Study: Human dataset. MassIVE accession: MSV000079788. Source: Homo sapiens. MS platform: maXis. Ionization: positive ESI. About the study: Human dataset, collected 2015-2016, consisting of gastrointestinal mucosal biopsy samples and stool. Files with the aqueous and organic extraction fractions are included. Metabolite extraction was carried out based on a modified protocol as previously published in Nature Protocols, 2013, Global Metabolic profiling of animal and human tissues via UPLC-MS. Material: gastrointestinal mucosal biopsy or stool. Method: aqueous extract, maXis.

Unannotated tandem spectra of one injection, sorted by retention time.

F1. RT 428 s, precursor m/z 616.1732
strong (>30%): 557.1580 616.1748
medium (5-30%): 498.1475 558.1614 614.1747
weak (<5%): 110.0706 124.0836 329.0741 482.2336 499.1579 513.8894 543.1402 544.1414 555.2634 556.1697 558.3087 559.1688 562.2814

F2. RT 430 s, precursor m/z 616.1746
strong (>30%): 557.1620 616.1747
medium (5-30%): 558.1651 614.1787
weak (<5%): 88.9521 495.8685 498.1487 499.1548 540.0153 543.1388 544.1452 555.1677 556.1639 559.1689 572.1618 575.2354 598.1689 601.1289

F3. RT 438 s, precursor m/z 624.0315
strong (>30%): 622.0286
medium (5-30%): 477.9877 540.0051 558.0180
weak (<5%): 269.9355 289.9439 291.9355 331.9512 351.9615 393.9711 413.9768 415.9712 455.9865 457.9805 475.9922 478.9848 541.0067 624.0366

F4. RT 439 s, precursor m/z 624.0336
strong (>30%): 622.0284
medium (5-30%): 477.9878 540.0043
weak (<5%): 311.9434 331.9523 351.9596 393.9703 413.9771 415.9726 455.9874 475.9931 541.0028 558.0152 624.0296

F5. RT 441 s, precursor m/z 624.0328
strong (>30%): 622.0292
medium (5-30%): 477.9889 540.0059 558.0146
weak (<5%): 289.9435 331.9540 351.9590 353.9564 373.9649 393.9697 413.9750 415.9715 455.9858 457.9792 475.9951 541.0059 624.0322

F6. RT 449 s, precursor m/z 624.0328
strong (>30%): 622.0290
medium (5-30%): 477.9886 540.0063
weak (<5%): 331.9530 351.9600 393.9705 413.9756 415.9742 455.9851 457.9823 475.9928 478.9892 541.0109 558.0145 624.0302

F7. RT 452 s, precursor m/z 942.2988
strong (>30%): 120.0789 129.1010 136.0742 167.1208 201.1225
medium (5-30%): 103.0501 184.0695 215.0825 215.1368 272.1649 286.1420 370.2047 422.2562 460.2751 627.4545 716.3973 823.5107 841.3932

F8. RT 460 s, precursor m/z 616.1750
strong (>30%): 557.1600 616.1737
medium (5-30%): 98.0880 120.0747 162.0196 184.0780 222.0080 339.2170 352.7917 406.8622 445.4391 498.1456 499.1524 510.0262 530.3013 557.2635 558.1596 614.1691

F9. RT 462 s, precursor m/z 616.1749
strong (>30%): 557.1575 616.1724
medium (5-30%): 123.9884 136.0701 229.0043 257.1294 470.5362 484.2203 498.1477 526.2896 539.9998 555.1466 556.1788 558.1609 559.1567 559.1939 572.1277 614.1616

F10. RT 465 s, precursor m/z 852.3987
strong (>30%): 437.1920 438.1952
medium (5-30%): 120.0790 129.1028 136.0741 187.1049 240.1342 316.1779 354.1505 369.2262 388.1235 425.1932 439.2032 525.2521 581.7794 593.0035 622.0277 634.3276

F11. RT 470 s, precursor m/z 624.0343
strong (>30%): 622.0294
medium (5-30%): 540.0052
weak (<5%): 289.9425 331.9537 351.9598 393.9697 413.9760 415.9696 455.9859 457.9862 475.9923 477.9892 478.9894 541.0079 558.0131 624.0342

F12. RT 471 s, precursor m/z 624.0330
strong (>30%): 622.0286
medium (5-30%): 540.0054
weak (<5%): 269.9365 331.9535 353.9582 393.9709 413.9744 415.9697 455.9857 457.9818 475.9929 477.9879 478.9897 541.0033 558.0161 559.0193 624.0364

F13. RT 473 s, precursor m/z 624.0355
strong (>30%): 622.0288
medium (5-30%): 477.9896 540.0056 558.0153
weak (<5%): 287.9494 289.9441 291.9370 331.9532 351.9602 393.9702 413.9763 415.9700 455.9861 457.9814 475.9937 541.0081 624.0359

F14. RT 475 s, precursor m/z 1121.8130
strong (>30%): 120.0796 129.1031 136.0737 183.1484 204.1356 258.1049 314.1157 315.1305 326.1723 327.1776 407.1587 428.2077 429.1821 454.2268 631.3263 795.4042 907.5013 1020.5724

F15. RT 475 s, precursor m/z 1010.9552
strong (>30%): 120.0796 129.1002 136.0753 183.1488 204.1371 211.1423 217.0668 233.1645 242.1555 244.0880 315.1306 326.1671 327.1701 407.1556 525.2709 794.4134 795.3904 908.4662

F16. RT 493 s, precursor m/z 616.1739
strong (>30%): 557.1648 616.1780
medium (5-30%): 187.0957 205.0021 233.9339 252.8361 302.1007 323.9249 368.9459 393.9754 439.1360 470.5364 473.4853 517.2252 543.1419 558.1716 559.1699 614.1760

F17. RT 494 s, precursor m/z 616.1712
strong (>30%): 557.1627 616.1714
medium (5-30%): 120.0817 244.9615 281.0143 380.1464 418.0869 467.7517 471.7763 498.1434 514.6936 539.9885 555.1609 558.1653 563.8135 580.6426 597.3301 614.1854

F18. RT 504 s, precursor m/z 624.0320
strong (>30%): 622.0288
medium (5-30%): 540.0056
weak (<5%): 289.9415 331.9547 351.9584 393.9710 413.9756 415.9717 455.9872 457.9799 475.9915 477.9894 541.0045 558.0151 624.0328

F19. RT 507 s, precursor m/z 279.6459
strong (>30%): 104.1074 118.9208 136.9302 162.9473 180.9573 184.0721 192.9616
medium (5-30%): 110.9754 112.9896 124.9995 135.9234 154.9418 156.8893 166.0629 182.0056 185.0777 210.9699 240.1011

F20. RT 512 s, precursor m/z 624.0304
strong (>30%): 622.0294
medium (5-30%): 477.9892 540.0059 558.0164
weak (<5%): 289.9429 331.9557 351.9607 393.9700 413.9731 415.9706 455.9883 475.9931 478.9875 541.0096 621.4150 624.0305

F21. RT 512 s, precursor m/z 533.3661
strong (>30%): 533.3619
medium (5-30%): 184.0710 188.9826 199.9443 204.9707 215.9062 218.9023 270.0010 288.9328 299.9701 327.9634 361.1888 371.2047 372.8361 418.9824 460.3517 468.2337 490.7589

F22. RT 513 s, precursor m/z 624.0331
strong (>30%): 622.0295
medium (5-30%): 540.0057
weak (<5%): 331.9538 351.9596 393.9687 413.9762 415.9704 455.9843 475.9931 477.9909 541.0092 558.0158 624.0308

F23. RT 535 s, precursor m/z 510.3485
strong (>30%): 184.0736
medium (5-30%): 104.1075 124.9997 185.0811 313.2738 314.2679 327.2882 334.0643 336.0498 340.3026 352.9410 369.0792 374.8367 417.8177 418.2816 433.2455 448.3334 492.3375

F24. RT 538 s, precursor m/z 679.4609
strong (>30%): 679.4554
medium (5-30%): 104.1075 110.0695 205.0992 227.1349 288.0706 321.2190 339.2098 354.9483 401.8601 407.8786 506.3922 519.1142 525.7603 554.7718 597.0916 622.0346 675.3721

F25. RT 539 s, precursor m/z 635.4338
strong (>30%): 635.4312
medium (5-30%): 104.1062 184.0736 347.7967 357.2053 391.0889 403.4132 405.2541 413.0841 452.9092 467.4632 482.1366 483.2836 516.2839 536.2440 562.9818 579.5638 595.5848

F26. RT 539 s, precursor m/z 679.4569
strong (>30%): 679.4576
medium (5-30%): 126.0870 141.1075 159.0768 180.0350 222.0110 277.1674 357.0812 357.2166 369.2173 371.2469 433.3454 443.2367 452.8542 491.7735 503.9900 525.4499 622.0351

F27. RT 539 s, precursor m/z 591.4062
strong (>30%): 591.4069
medium (5-30%): 155.9570 184.0725 215.1874 251.9665 339.2152 353.2068 364.7527 379.2039 380.9227 387.0455 444.4778 464.4559 526.9062 589.8959
weak (<5%): 240.0954 268.9458 525.2219

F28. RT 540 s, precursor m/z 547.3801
strong (>30%): 547.3817
medium (5-30%): 184.0725 486.2563
weak (<5%): 104.1027 136.9864 168.9421 174.9916 210.1778 230.0596 284.1456 297.1158 307.2593 351.1041 362.4301 380.9149 412.0855 416.4726 496.9818

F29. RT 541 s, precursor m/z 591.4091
strong (>30%): 591.4056
medium (5-30%): 110.0728 175.0654 184.0719 243.9687 290.1503 307.0341 328.0138 331.1210 340.2294 344.3682 355.0832 392.4083 401.8157 410.8139 435.7347 466.0570 516.4783

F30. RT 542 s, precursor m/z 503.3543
strong (>30%): 503.3552
medium (5-30%): 124.9298 192.9706 198.8370 224.9385 365.3099 419.0231 459.2407 460.2642 461.1932
weak (<5%): 134.9257 184.0764 237.0397 353.8766 382.8751 384.4422 416.3873 483.2223
